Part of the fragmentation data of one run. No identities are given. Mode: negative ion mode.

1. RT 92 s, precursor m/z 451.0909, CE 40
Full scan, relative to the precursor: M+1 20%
# +++ 25-100%
451.0920 59.0140 145.0146 156.9904 112.9883 302.3029

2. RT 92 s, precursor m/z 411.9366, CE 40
# +++ 25-100%
59.0140 235.9743 363.3622 80.9625
# ++ 5-25%
141.9516

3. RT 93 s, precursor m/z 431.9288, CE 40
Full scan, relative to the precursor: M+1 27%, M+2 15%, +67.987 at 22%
# +++ 25-100%
59.0141 235.9753
# ++ 5-25%
302.2936 191.9850 192.2122 104.0180 191.1010 243.7751

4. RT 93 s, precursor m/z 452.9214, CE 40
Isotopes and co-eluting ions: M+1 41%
# +++ 25-100%
302.2796 59.0140 302.3160 78.9937 183.8382 81.9596 104.9489

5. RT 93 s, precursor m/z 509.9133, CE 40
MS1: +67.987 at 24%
# +++ 25-100%
384.3082 198.9962 59.0140 183.0217

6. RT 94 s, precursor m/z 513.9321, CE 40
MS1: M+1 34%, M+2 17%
# +++ 25-100%
59.0141 235.9738
# ++ 5-25%
141.0176 106.0681

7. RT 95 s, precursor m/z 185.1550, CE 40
# +++ 25-100%
185.1548 185.1185 184.8961 185.0129

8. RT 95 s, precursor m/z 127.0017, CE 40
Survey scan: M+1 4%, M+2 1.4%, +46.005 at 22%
# +++ 25-100%
59.0141
# ++ 5-25%
54.5993 64.6450 55.8192 59.8611

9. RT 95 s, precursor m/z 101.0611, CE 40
# +++ 25-100%
99.9261 101.0611 100.9341 100.9263
# + 0-5%
101.0250

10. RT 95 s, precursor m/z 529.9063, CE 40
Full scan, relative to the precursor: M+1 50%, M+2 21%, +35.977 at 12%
# +++ 25-100%
59.0142 235.9738 101.1297 190.8849 171.9331

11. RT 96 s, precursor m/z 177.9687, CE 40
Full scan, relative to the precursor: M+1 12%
# +++ 25-100%
59.0140
# + 0-5%
90.9238 91.9318 151.9529

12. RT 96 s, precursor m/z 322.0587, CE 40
# +++ 25-100%
262.0389 59.0140 69.8195 151.6091

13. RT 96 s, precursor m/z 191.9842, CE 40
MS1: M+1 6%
# +++ 25-100%
59.0140
# ++ 5-25%
107.9264
# + 0-5%
150.9355 90.9237

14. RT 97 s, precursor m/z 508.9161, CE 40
# +++ 25-100%
59.0139 464.9983 87.9744 225.1794 83.9997 492.0432 56.0034 426.0862 63.0776 74.9257

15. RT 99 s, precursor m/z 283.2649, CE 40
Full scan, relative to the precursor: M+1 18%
# +++ 25-100%
283.2650
# + 0-5%
151.0264

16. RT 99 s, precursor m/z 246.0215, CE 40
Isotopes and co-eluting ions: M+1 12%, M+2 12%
# +++ 25-100%
148.0443 59.0140 158.9403 203.9718 116.9296 176.9099

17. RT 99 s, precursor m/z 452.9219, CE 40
# +++ 25-100%
59.0140 59.1589 97.0868 79.7841 71.5127 64.2831 63.3495

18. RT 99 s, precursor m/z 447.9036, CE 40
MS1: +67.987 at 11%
# +++ 25-100%
302.2892 110.8723 383.1056 69.0650 268.0947 435.7487

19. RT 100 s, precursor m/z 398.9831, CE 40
# +++ 25-100%
59.0140 234.9768 270.0865 188.1850 139.0780 357.1105

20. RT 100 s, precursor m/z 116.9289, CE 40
# +++ 25-100%
116.9289 99.9261
# + 0-5%
100.9263

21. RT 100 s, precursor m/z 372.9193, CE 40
# +++ 25-100%
59.0141 236.9743
# ++ 5-25%
185.2194 193.9631 63.9452 212.9832

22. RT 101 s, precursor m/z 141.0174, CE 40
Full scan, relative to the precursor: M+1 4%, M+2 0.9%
# +++ 25-100%
59.0140
# + 0-5%
79.4988 57.3790 111.1519 92.1819

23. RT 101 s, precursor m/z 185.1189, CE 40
# +++ 25-100%
185.1193
# ++ 5-25%
96.9598

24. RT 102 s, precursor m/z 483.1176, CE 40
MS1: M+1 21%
# +++ 25-100%
302.3033 77.5812 97.8611 150.2331 125.0548 90.7264 55.2812 62.6362

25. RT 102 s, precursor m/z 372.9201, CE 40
# +++ 25-100%
59.0139
# ++ 5-25%
236.9718 80.9633 158.1543 206.9787

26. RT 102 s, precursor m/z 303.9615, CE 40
# +++ 25-100%
302.2778 177.9689 59.0143 115.1190 100.0646

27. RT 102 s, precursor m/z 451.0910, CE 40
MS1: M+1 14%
# +++ 25-100%
451.0887 335.8157 445.4850 233.2873 195.0138 63.9503 120.0670

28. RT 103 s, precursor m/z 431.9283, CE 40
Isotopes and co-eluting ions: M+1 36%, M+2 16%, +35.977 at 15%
# +++ 25-100%
59.0139 302.2812 302.3131 295.6874 128.8977

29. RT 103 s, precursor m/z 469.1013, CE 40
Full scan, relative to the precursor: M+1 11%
# +++ 25-100%
151.0109 176.8208 71.0930 112.9888 59.0869

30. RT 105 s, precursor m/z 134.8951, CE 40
# +++ 25-100%
134.8950
# ++ 5-25%
99.9259
# + 0-5%
92.0258 129.9000

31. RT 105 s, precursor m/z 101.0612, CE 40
# +++ 25-100%
101.0611
# + 0-5%
81.8886

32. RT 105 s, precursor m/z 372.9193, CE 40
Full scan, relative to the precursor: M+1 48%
# +++ 25-100%
59.0141 236.9738
# ++ 5-25%
193.9627 170.0744 84.9718 115.9741

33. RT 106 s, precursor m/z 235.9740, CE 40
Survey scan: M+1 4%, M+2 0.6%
# +++ 25-100%
59.0140
# ++ 5-25%
191.9846
# + 0-5%
235.9741 208.9509

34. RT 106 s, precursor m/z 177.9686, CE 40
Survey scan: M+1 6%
# +++ 25-100%
59.0140
# + 0-5%
90.9237 151.9534 91.9317 177.9687

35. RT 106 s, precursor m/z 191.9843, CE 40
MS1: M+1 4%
# +++ 25-100%
59.0140
# ++ 5-25%
107.9264
# + 0-5%
150.9356

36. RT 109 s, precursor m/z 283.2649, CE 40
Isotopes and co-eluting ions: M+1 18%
# +++ 25-100%
283.2650
# + 0-5%
151.0268

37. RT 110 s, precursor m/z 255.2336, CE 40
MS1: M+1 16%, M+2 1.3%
# +++ 25-100%
255.2336
# + 0-5%
255.1574 255.1672

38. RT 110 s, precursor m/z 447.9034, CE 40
# +++ 25-100%
68.9066 202.9780 291.2654 58.0267 107.0494

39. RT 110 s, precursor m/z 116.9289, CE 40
# +++ 25-100%
116.9288 99.9261
# + 0-5%
100.9261

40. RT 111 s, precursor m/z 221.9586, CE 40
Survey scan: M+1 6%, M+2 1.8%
# +++ 25-100%
59.0140 177.9687
# ++ 5-25%
90.9240
# + 0-5%
193.8217

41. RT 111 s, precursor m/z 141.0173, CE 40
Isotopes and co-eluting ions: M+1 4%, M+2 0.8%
# +++ 25-100%
59.0141
# ++ 5-25%
121.2892 50.5410

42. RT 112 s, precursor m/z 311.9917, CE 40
# +++ 25-100%
135.0319 302.2825 207.9809 224.9470 182.8670 92.0259 60.0650 101.1314 142.1711

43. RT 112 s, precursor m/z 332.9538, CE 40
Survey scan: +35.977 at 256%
# +++ 25-100%
241.2636 199.8515 299.0740 158.9484 218.2649 118.1316

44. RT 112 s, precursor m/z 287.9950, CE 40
# +++ 25-100%
59.0140
# ++ 5-25%
176.5278 55.2189 255.9548 114.5800 50.3640

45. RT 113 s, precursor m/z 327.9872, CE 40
# +++ 25-100%
151.0267 327.9875 234.9547 284.9826
# ++ 5-25%
108.0208 218.9602 92.0251 264.8776 269.9328 182.7773 112.9502

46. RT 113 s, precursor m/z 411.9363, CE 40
# +++ 25-100%
59.0141 235.9742
# ++ 5-25%
234.9759 374.2398 381.0678 131.0148 298.3568 126.8427

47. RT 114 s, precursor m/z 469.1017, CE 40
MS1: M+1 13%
# +++ 25-100%
302.2957 263.0582 112.9877

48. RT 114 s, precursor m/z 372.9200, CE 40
# +++ 25-100%
59.0140
# ++ 5-25%
193.9652 58.3077 109.4359

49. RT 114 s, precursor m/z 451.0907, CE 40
# +++ 25-100%
451.0900 103.6593 60.7596 370.5862 62.5763 411.7121 60.2618 68.0963 58.6326

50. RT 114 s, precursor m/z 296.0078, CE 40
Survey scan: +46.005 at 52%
# +++ 25-100%
119.0509 250.0014 172.9306 115.9301 176.8873

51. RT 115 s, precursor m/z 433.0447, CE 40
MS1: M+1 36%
# +++ 25-100%
308.8666 135.0313 116.0719 290.9032

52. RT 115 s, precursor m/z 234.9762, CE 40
# +++ 25-100%
59.0140
# + 0-5%
207.9531 148.9395 134.0239 234.9769 191.9846

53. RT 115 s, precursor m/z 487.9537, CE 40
# +++ 25-100%
454.2184 251.9744 292.2616 128.1138 79.1128

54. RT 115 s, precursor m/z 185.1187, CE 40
# +++ 25-100%
185.1192
# ++ 5-25%
149.1082

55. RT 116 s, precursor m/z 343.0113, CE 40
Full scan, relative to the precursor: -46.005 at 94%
# +++ 25-100%
116.9293 129.1540 218.2172 191.7831

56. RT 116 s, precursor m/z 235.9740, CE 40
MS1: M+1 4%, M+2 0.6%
# +++ 25-100%
59.0140
# ++ 5-25%
191.9845
# + 0-5%
235.9750 208.9507

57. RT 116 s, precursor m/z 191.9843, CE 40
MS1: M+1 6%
# +++ 25-100%
59.0140
# ++ 5-25%
107.9269
# + 0-5%
99.9264 135.0316 90.9238

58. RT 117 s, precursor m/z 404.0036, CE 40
# +++ 25-100%
343.9827 207.9811 262.5797 54.1205 93.9161 65.7154

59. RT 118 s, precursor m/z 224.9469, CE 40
# +++ 25-100%
110.0729 154.0632 134.0235 110.9405 107.0127 224.9464
# ++ 5-25%
132.0756 126.9364

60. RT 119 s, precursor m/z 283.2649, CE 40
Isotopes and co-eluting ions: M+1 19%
# +++ 25-100%
283.2649
# + 0-5%
70.8153

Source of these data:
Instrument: Thermo Q Exactive HF hybrid Orbitrap
Run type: pooled QC
Sample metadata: material: Brain cortex; chromatography: Reversed phase; Thermo Hypersil GOLD aQ (100 x 2.1mm,1.9um)
Data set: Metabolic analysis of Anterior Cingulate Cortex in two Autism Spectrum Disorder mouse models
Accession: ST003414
